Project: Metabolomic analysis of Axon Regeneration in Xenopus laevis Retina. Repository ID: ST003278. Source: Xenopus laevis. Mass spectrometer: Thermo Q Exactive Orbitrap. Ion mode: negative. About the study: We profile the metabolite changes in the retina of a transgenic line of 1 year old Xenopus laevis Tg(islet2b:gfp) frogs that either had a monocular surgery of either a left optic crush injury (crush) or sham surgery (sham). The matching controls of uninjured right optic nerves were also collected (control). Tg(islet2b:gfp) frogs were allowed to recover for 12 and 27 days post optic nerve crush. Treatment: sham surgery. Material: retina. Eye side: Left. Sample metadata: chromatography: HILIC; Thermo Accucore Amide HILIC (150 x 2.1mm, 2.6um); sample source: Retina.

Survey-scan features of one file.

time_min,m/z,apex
5.52,137.8909,1.6e5
5.52,134.8963,1.2e5
5.52,160.9176,1.1e5
5.52,145.9304,7.5e4
5.52,114.9330,7.0e4
5.52,154.8679,4.9e4
5.52,71.0126,2.5e4
5.58,228.9027,1.8e4
5.59,75.0075,1.8e5
5.61,167.8360,3.1e5
5.61,150.8887,2.9e5
5.61,169.8628,2.2e5
5.61,180.9724,1.5e5
5.61,173.0844,1.2e5
5.61,318.0191,8.8e4
5.61,80.9731,8.2e4
5.61,138.8891,7.2e4
5.61,152.8857,6.3e4
5.61,172.0831,6.2e4
5.61,157.8619,5.6e4
5.61,146.9268,5.6e4
5.61,333.7999,5.1e4
5.61,248.9606,4.7e4
5.61,218.9631,3.0e4
5.61,87.7194,3.0e4
5.61,335.7969,3.0e4
5.61,142.9808,2.2e4
5.61,107.0224,1.9e4
5.61,174.8865,1.2e4
5.63,132.8992,3.9e5
5.63,169.8328,2.5e5
5.63,116.9198,2.1e5
5.63,163.8396,1.5e5
5.63,165.8366,1.5e5
5.63,113.9251,8.0e4
5.63,309.9874,6.1e4
5.63,168.8356,2.5e4
5.63,183.8973,1.7e4
5.63,165.0005,1.5e4
5.63,162.9118,1.2e4
5.63,179.9021,1.1e4
5.66,125.0233,1.4e4
5.68,194.9054,3.4e5
5.68,146.9210,1.6e5
5.68,208.9343,1.0e5
5.68,130.0136,5.7e4
5.68,158.9383,4.8e4
5.68,272.8836,4.2e4
5.68,195.9054,4.1e4
5.68,210.9313,3.4e4
5.68,156.0559,2.8e4
5.68,127.0002,2.6e4
5.68,174.9333,2.4e4
5.68,138.0187,2.3e4
5.68,117.0546,2.0e4
5.73,180.9724,5.7e4
5.79,82.9529,1.6e5
5.79,90.9937,8.7e4
5.79,150.8886,6.7e4
5.79,91.0182,1.9e4
5.82,102.9558,3.3e5
5.82,99.9247,3.3e5
5.82,84.9501,2.1e5
5.82,90.9938,1.2e5
5.82,113.9880,1.2e5
5.82,91.0118,1.1e5
5.82,104.9528,1.1e5
5.82,128.9587,8.5e4
5.82,91.0256,7.7e4
5.82,118.9232,6.9e4
5.82,100.9324,6.9e4
5.82,218.9632,5.9e4
5.82,91.0071,5.4e4
5.82,140.9853,5.1e4
5.82,90.9979,5.0e4
5.82,138.8893,4.8e4
5.82,92.9269,4.8e4
5.82,100.9249,3.7e4
5.82,172.9407,3.6e4
5.82,105.9594,3.1e4
5.82,94.9240,2.4e4
5.82,202.9287,2.3e4
5.82,90.9856,2.0e4
5.82,210.9315,1.7e4
5.82,149.9361,1.5e4
5.82,138.8952,1.4e4
5.82,236.9529,1.4e4
5.82,163.8967,1.3e4
5.82,257.9193,1.2e4
5.82,144.9409,1.2e4
5.82,112.9723,1.2e4
5.82,181.9759,1.1e4
5.82,196.9466,1.1e4
5.82,175.8656,1.1e4
5.82,72.9919,1.1e4
5.82,112.9975,1.1e4
5.82,110.9990,1.0e4
5.84,90.9789,3.8e4
5.84,91.0105,3.6e4
5.84,91.0057,2.8e4
